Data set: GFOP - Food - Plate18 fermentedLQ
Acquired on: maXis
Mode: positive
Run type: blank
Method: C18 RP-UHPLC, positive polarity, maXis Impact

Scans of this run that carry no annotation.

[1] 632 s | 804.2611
566.4818 (100), 146.9829 (98), 474.4356 (81), 747.5012 (55), 603.5402 (51), 507.3273 (50), 786.6941 (44), 625.5145 (43), 623.4979 (41), 577.5240 (36)

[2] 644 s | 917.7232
917.7201 (100), 751.5225 (16), 915.7047 (10), 637.4815 (9), 319.2224 (9), 752.5314 (7), 148.9983 (6), 603.5355 (6), 749.5112 (5), 625.5185 (5)

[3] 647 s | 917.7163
917.7214 (100), 751.5258 (17), 915.7097 (14), 637.4755 (9), 914.7440 (7), 601.5225 (6), 625.5204 (6), 599.5003 (5), 617.5204 (5), 600.5096 (5)

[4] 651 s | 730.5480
603.5341 (100), 604.5399 (37), 601.5203 (17), 265.2532 (16), 339.2908 (11), 605.5422 (8), 602.5289 (6), 183.0409 (6), 135.1166 (6), 247.2427 (5)

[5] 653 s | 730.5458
603.5345 (100), 604.5389 (37), 601.5179 (16), 265.2524 (13), 339.2882 (12), 605.5421 (11), 183.0423 (10), 135.1168 (8), 247.2384 (7), 149.1342 (5)

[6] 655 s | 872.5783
872.5760 (100), 277.2143 (5), 229.1418 (5), 869.5756 (5), 577.5222 (4), 597.4866 (4), 575.5009 (4), 870.6414 (4), 850.0742 (4), 87.0449 (4)

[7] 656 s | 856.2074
856.2068 (100), 357.0681 (34), 355.0706 (33), 356.0714 (24), 299.0628 (15), 361.0253 (13), 358.0666 (13), 373.0984 (13), 301.0594 (11), 359.0282 (11)

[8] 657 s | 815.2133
355.0700 (100), 299.0614 (62), 239.0947 (44), 356.0708 (32), 359.0292 (29), 167.0553 (24), 285.0089 (22), 415.0374 (21), 149.0448 (19), 225.0427 (18)

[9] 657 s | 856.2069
856.2065 (100), 357.0681 (37), 355.0699 (34), 356.0699 (24), 299.0640 (13), 358.0684 (12), 301.0589 (12), 361.0267 (11), 223.0625 (10), 359.0284 (10)

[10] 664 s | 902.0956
902.0998 (100), 899.7019 (5), 533.3332 (3), 87.0416 (2), 603.5386 (2), 649.4169 (2), 879.1065 (2), 899.6091 (2), 765.4908 (2), 157.1219 (2)

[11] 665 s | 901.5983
901.5989 (100), 591.3781 (6), 307.2647 (4), 649.4012 (4), 897.7388 (4), 417.2394 (4), 899.7634 (4), 99.0807 (3), 603.5251 (3), 899.6169 (3)

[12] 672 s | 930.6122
930.6196 (100), 533.3294 (4), 927.7247 (3), 591.3707 (3), 117.0914 (3), 928.1496 (3), 87.0445 (2), 417.2449 (2), 928.6472 (2), 475.2926 (2)

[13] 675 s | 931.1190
931.1178 (100), 591.3717 (4), 928.6379 (4), 87.0447 (4), 533.3259 (4), 200.1183 (3), 907.6163 (3), 707.4538 (3), 928.7426 (3), 649.4060 (3)

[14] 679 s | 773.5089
773.5073 (100), 184.0733 (31), 771.4969 (26), 491.2491 (16), 771.6074 (15), 327.2256 (10), 469.2623 (9), 770.5213 (8), 771.0333 (5), 195.0040 (5)

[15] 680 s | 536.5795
536.5775 (100), 284.2971 (7), 282.2810 (4), 285.2966 (3), 381.8008 (2), 534.5604 (2), 237.1097 (2), 492.5535 (2), 489.8093 (2)

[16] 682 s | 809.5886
809.5911 (100), 184.0731 (19), 535.2693 (19), 146.9802 (10), 625.5163 (7), 317.2092 (7), 749.5060 (6), 767.4523 (6), 527.3315 (6), 534.2663 (6)

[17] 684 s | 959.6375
959.6404 (100), 881.5785 (4), 707.4532 (4), 200.1223 (3), 957.1636 (3), 475.2857 (3), 957.7004 (3), 649.4083 (3), 591.3621 (3), 823.5516 (3)

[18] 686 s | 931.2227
929.2253 (100), 931.2250 (67), 357.0699 (14), 356.0704 (11), 355.0699 (10), 373.0997 (7), 358.0660 (7), 361.0283 (6), 359.0302 (6), 360.0312 (6)

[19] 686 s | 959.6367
959.6394 (100), 99.0794 (3), 533.3265 (3), 649.4191 (3), 591.3651 (3), 903.7513 (2), 957.8018 (2), 707.4282 (2), 904.7491 (2), 958.1346 (2)

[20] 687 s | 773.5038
773.5078 (100), 184.0736 (28), 771.4871 (26), 771.6082 (24), 491.2595 (16), 327.2276 (15), 469.2685 (12), 489.3586 (6), 492.2637 (5), 170.9813 (4)

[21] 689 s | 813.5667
813.5690 (100), 535.2698 (71), 536.2730 (22), 534.2643 (20), 184.0732 (10), 810.5847 (7), 537.2831 (4), 809.5812 (4), 810.5407 (3), 537.2552 (3)

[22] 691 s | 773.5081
773.5074 (100), 771.4932 (17), 771.6155 (16), 184.0717 (14), 491.2482 (11), 327.2291 (9), 170.9799 (6), 469.2666 (5), 603.5384 (4), 470.2689 (4)

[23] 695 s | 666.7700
666.7698 (100), 651.7652 (11), 651.4379 (8), 481.3083 (8), 652.1071 (6)

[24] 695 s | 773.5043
773.5081 (100), 771.5001 (28), 184.0741 (16), 491.2524 (15), 469.2680 (11), 771.6077 (10), 327.2274 (9), 194.9997 (5), 470.2707 (4), 489.2334 (4)

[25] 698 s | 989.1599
989.1617 (100), 649.4169 (5), 986.6769 (5), 939.6308 (4), 186.1296 (3)

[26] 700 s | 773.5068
773.5082 (100), 771.4919 (25), 184.0721 (22), 491.2519 (14), 469.2690 (12), 771.6035 (12), 170.9784 (9), 327.2279 (8), 492.2544 (6), 328.2213 (5)

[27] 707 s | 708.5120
607.3923 (100), 551.3297 (97), 495.2699 (78), 663.4561 (72), 608.3962 (46), 664.4570 (42), 552.3317 (39), 496.2713 (22), 439.2058 (8), 497.2730 (8)

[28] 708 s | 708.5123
607.3874 (100), 551.3282 (86), 495.2652 (59), 663.4522 (57), 608.3932 (39), 664.4601 (30), 552.3359 (24), 496.2691 (15), 439.2004 (11), 609.4023 (11)

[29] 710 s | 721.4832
685.4365 (100), 148.9968 (18), 601.5234 (11), 603.5296 (11), 686.4378 (11), 599.5020 (10), 551.3278 (9), 625.5151 (8), 577.5192 (8), 495.2603 (8)

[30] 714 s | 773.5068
773.5085 (100), 771.4922 (19), 327.2295 (15), 184.0759 (13), 469.2726 (9), 491.2513 (8), 771.6042 (7), 716.5879 (6), 170.9789 (5), 715.6002 (5)
